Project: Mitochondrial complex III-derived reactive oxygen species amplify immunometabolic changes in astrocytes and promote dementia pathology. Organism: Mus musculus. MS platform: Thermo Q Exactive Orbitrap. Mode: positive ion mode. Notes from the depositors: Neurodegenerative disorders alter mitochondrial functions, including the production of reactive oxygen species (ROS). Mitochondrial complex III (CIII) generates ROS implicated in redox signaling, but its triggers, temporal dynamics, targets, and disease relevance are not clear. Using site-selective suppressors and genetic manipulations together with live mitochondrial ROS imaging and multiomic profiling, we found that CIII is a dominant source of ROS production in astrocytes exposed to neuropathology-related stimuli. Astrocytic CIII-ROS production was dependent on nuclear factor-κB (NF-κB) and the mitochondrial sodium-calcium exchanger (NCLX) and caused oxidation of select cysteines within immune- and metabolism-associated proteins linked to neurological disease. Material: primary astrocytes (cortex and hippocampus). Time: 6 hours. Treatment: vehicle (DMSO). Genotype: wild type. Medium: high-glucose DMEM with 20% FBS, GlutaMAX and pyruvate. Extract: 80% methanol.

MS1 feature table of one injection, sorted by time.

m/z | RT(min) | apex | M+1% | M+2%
373.055 | 16.29 | 4.1e4 | - | -
87.079 | 16.29 | 3.9e4 | - | -
295.077 | 16.31 | 3.2e5 | - | -
257.109 | 16.31 | 2.9e5 | - | -
175.131 | 16.31 | 1.7e5 | - | -
184.045 | 16.31 | 1.7e5 | 17 | -
469.175 | 16.31 | 6.8e4 | - | -
399.050 | 16.31 | 4.3e4 | - | -
279.091 | 16.33 | 1.8e5 | 18 | -
317.046 | 16.33 | 1.5e5 | 30 | -
355.085 | 16.33 | 1.1e5 | - | -
157.108 | 16.33 | 1.0e5 | - | -
181.162 | 16.33 | 6.9e4 | - | -
210.100 | 16.33 | 5.4e4 | - | -
513.001 | 16.33 | 5.2e4 | - | -
140.107 | 16.33 | 4.1e4 | - | -
131.129 | 16.33 | 4.0e4 | - | -
120.090 | 16.33 | 4.0e4 | - | -
434.068 | 16.33 | 3.9e4 | - | -
124.024 | 16.35 | 2.5e5 | - | -
219.083 | 16.35 | 1.7e5 | - | -
336.091 | 16.35 | 1.5e5 | 20 | -
213.074 | 16.35 | 7.4e4 | - | -
114.102 | 16.35 | 6.4e4 | - | -
74.096 | 16.37 | 2.3e5 | - | -
415.023 | 16.37 | 1.0e5 | - | -
207.081 | 16.37 | 9.2e4 | - | -
202.122 | 16.37 | 4.1e4 | - | -
117.102 | 16.37 | 3.9e4 | - | -
118.082 | 16.39 | 6.3e4 | - | -
229.227 | 16.39 | 5.9e4 | - | -
123.040 | 16.39 | 4.8e4 | - | -
175.059 | 16.39 | 4.4e4 | - | -
131.101 | 16.39 | 3.8e4 | - | -
122.060 | 16.42 | 5.8e4 | - | -
184.062 | 16.42 | 5.7e4 | - | -
186.185 | 16.44 | 6.2e4 | - | -
172.097 | 16.44 | 5.4e4 | - | -
81.045 | 16.50 | 4.4e5 | 5 | -
162.034 | 16.50 | 9.8e4 | - | -
244.033 | 16.52 | 7.5e4 | - | -
118.083 | 16.52 | 5.3e4 | - | -
187.037 | 16.52 | 4.5e4 | - | -
412.894 | 16.52 | 4.3e4 | - | -
227.069 | 16.54 | 8.5e4 | - | -
142.035 | 16.59 | 1.1e5 | - | -
355.944 | 16.59 | 4.2e4 | - | -
179.093 | 16.61 | 1.0e5 | - | -
357.933 | 16.61 | 8.6e4 | - | -
322.965 | 16.63 | 9.2e4 | - | -
379.915 | 16.63 | 8.1e4 | - | -
118.082 | 16.63 | 5.5e4 | - | -
423.950 | 16.63 | 3.9e4 | - | -
168.052 | 16.67 | 5.4e4 | - | -
240.925 | 16.67 | 4.7e4 | - | -
414.884 | 16.67 | 3.9e4 | - | -
300.983 | 16.69 | 1.8e5 | - | -
90.091 | 16.69 | 6.1e4 | - | -
226.072 | 16.71 | 6.9e4 | - | -
264.028 | 16.78 | 4.6e4 | - | -
304.066 | 16.84 | 1.4e5 | - | -
366.040 | 16.84 | 9.5e4 | - | -
204.045 | 16.84 | 7.8e4 | - | -
360.032 | 16.84 | 7.7e4 | - | -
442.022 | 16.84 | 6.9e4 | - | -
464.004 | 16.84 | 5.8e4 | - | -
407.054 | 16.84 | 5.3e4 | - | -
130.050 | 16.86 | 2.2e5 | - | -
148.060 | 16.86 | 9.1e4 | - | -
385.072 | 16.86 | 8.4e4 | 25 | -
464.018 | 16.86 | 4.4e4 | - | -
276.071 | 16.89 | 4.1e4 | - | -
265.025 | 17.01 | 4.9e4 | - | -
158.922 | 17.01 | 4.0e4 | - | -
331.944 | 17.10 | 5.4e4 | - | -
220.925 | 17.17 | 6.3e4 | - | -
285.009 | 17.21 | 4.9e4 | - | -
313.933 | 17.23 | 3.9e4 | - | -
261.121 | 17.32 | 4.4e4 | - | -
454.869 | 17.32 | 4.0e4 | - | -
385.994 | 17.32 | 3.9e4 | - | -
243.983 | 17.34 | 2.6e5 | - | -
432.887 | 17.34 | 3.9e4 | - | -
198.001 | 17.36 | 5.9e4 | - | -
351.937 | 17.39 | 4.4e4 | - | -
208.025 | 17.39 | 4.1e4 | - | -
322.915 | 17.41 | 5.4e4 | - | -
245.980 | 17.41 | 4.1e4 | - | -
337.933 | 17.41 | 4.0e4 | - | -
299.978 | 17.41 | 3.8e4 | - | -
240.011 | 17.43 | 9.9e4 | - | -
227.060 | 17.45 | 3.5e5 | - | -
263.027 | 17.45 | 3.1e5 | - | -
202.056 | 17.45 | 8.5e4 | - | -
223.041 | 17.45 | 6.7e4 | - | -
264.011 | 17.45 | 4.9e4 | - | -
346.981 | 17.45 | 4.0e4 | - | -
100.076 | 17.47 | 2.4e5 | - | -
300.891 | 17.47 | 4.6e4 | - | -
265.965 | 17.52 | 5.0e4 | - | -
104.992 | 17.52 | 4.2e4 | - | -
247.093 | 17.54 | 2.1e5 | - | -
222.001 | 17.54 | 1.4e5 | - | -
306.941 | 17.54 | 4.8e4 | - | -
281.938 | 17.54 | 4.8e4 | - | -
